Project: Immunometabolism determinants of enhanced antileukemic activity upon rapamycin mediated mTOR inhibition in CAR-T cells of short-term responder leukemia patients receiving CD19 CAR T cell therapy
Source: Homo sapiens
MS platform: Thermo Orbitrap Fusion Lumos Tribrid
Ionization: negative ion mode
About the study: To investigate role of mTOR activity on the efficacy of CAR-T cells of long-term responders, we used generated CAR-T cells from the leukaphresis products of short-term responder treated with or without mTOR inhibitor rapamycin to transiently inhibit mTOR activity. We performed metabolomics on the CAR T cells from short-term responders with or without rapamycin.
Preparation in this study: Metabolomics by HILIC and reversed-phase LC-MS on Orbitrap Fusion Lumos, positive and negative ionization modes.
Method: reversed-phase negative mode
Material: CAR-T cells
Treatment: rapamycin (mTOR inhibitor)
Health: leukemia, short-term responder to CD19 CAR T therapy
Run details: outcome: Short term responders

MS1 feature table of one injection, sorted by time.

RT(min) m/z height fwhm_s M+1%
17.32 213.880 7.6e4 6 -
17.33 136.895 6.9e4 22 -
17.33 241.989 6.8e4 2 -
17.36 204.957 1.1e5 24 -
17.37 203.937 8.0e4 35 -
17.38 342.983 9.3e4 27 -
17.38 180.989 9.2e4 42 -
17.38 591.011 6.9e4 7 -
17.40 230.956 3.0e5 32 -
17.43 394.891 1.1e5 32 -
17.45 165.019 7.5e4 25 -
17.47 326.903 1.2e5 35 -
17.48 320.887 1.2e5 36 -
17.49 317.830 7.1e4 30 -
17.49 338.859 6.8e4 29 -
17.51 172.831 1.8e5 24 -
17.51 169.834 9.9e4 30 -
17.51 167.837 8.6e4 23 -
17.52 170.833 3.1e5 25 -
17.52 168.836 2.2e5 23 -
17.53 154.974 2.4e5 36 -
17.53 315.833 8.2e4 32 -
17.53 279.857 7.8e4 29 -
17.54 325.862 9.8e4 31 -
17.54 289.886 7.1e4 24 -
17.55 335.891 1.3e5 30 -
17.55 187.929 8.3e4 30 -
17.55 197.963 6.9e4 30 -
17.57 174.829 8.2e4 22 -
17.58 353.896 7.4e4 31 -
17.59 375.878 8.7e4 31 -
17.60 256.955 2.3e5 35 -
17.60 277.144 8.6e4 24 -
17.60 162.999 7.4e4 41 -
17.61 258.916 1.8e5 35 -
17.64 309.857 1.0e5 32 -
17.66 375.843 1.3e5 24 -
17.67 126.881 1.5e5 24 -
17.68 257.914 1.9e5 30 -
17.68 172.868 1.3e5 24 -
17.69 275.880 2.5e5 27 -
17.69 170.871 1.9e5 24 -
17.69 356.831 1.1e5 24 -
17.69 488.829 1.0e5 24 -
17.70 128.878 9.0e4 24 -
17.71 229.874 4.0e5 28 -
17.71 336.859 7.6e4 29 -
17.72 365.884 1.6e5 32 -
17.72 371.901 1.3e5 32 -
17.72 424.818 1.0e5 25 -
17.73 127.001 1.5e5 46 -
17.74 231.871 1.4e5 29 -
17.75 420.841 2.3e5 25 -
17.75 424.114 1.1e5 22 -
17.76 191.867 7.1e4 35 -
17.77 277.876 9.6e4 30 -
17.77 269.845 7.5e4 23 -
17.79 267.848 3.3e5 27 -
17.80 265.851 4.8e5 25 -
17.80 219.863 2.4e5 62 -
17.80 164.836 1.9e5 21 -
17.81 162.839 5.7e5 22 -
17.81 221.842 4.6e5 25 -
17.81 159.860 3.0e5 41 -
17.81 213.873 1.3e5 62 -
17.81 129.019 1.0e5 21 -
17.81 223.839 8.4e4 36 -
17.82 219.845 6.9e5 34 -
17.82 189.870 1.3e5 18 -
17.82 297.827 9.2e4 80 -
17.83 414.086 2.6e5 19 22
17.83 191.855 7.5e4 11 -
17.84 187.874 1.1e5 74 -
17.85 187.861 6.2e5 12 -
17.85 189.858 3.8e5 13 -
17.85 197.890 2.0e5 20 -
17.85 159.879 1.0e5 11 -
17.85 141.868 8.3e4 11 -
17.86 214.880 5.7e5 7 -
17.86 216.877 1.5e5 6 -
17.86 227.905 6.6e4 15 -
17.87 122.894 1.8e5 27 -
17.87 224.909 1.5e5 8 -
17.87 186.898 6.9e4 7 -
17.88 241.899 3.4e5 5 -
17.88 244.884 1.6e5 9 -
17.88 197.852 1.2e5 15 -
17.89 242.887 4.3e5 9 -
17.89 207.919 2.5e5 15 -
17.89 129.976 2.1e5 42 -
17.89 324.846 1.0e5 9 -
17.90 245.895 3.9e5 6 -
17.90 259.878 2.6e5 5 -
17.90 269.906 2.0e5 5 -
17.90 191.946 1.9e5 21 -
17.90 103.920 1.1e5 22 -
17.90 195.855 1.0e5 12 -
17.90 369.844 1.0e5 20 -
17.90 256.893 9.7e4 10 -
17.90 226.909 9.3e4 7 -
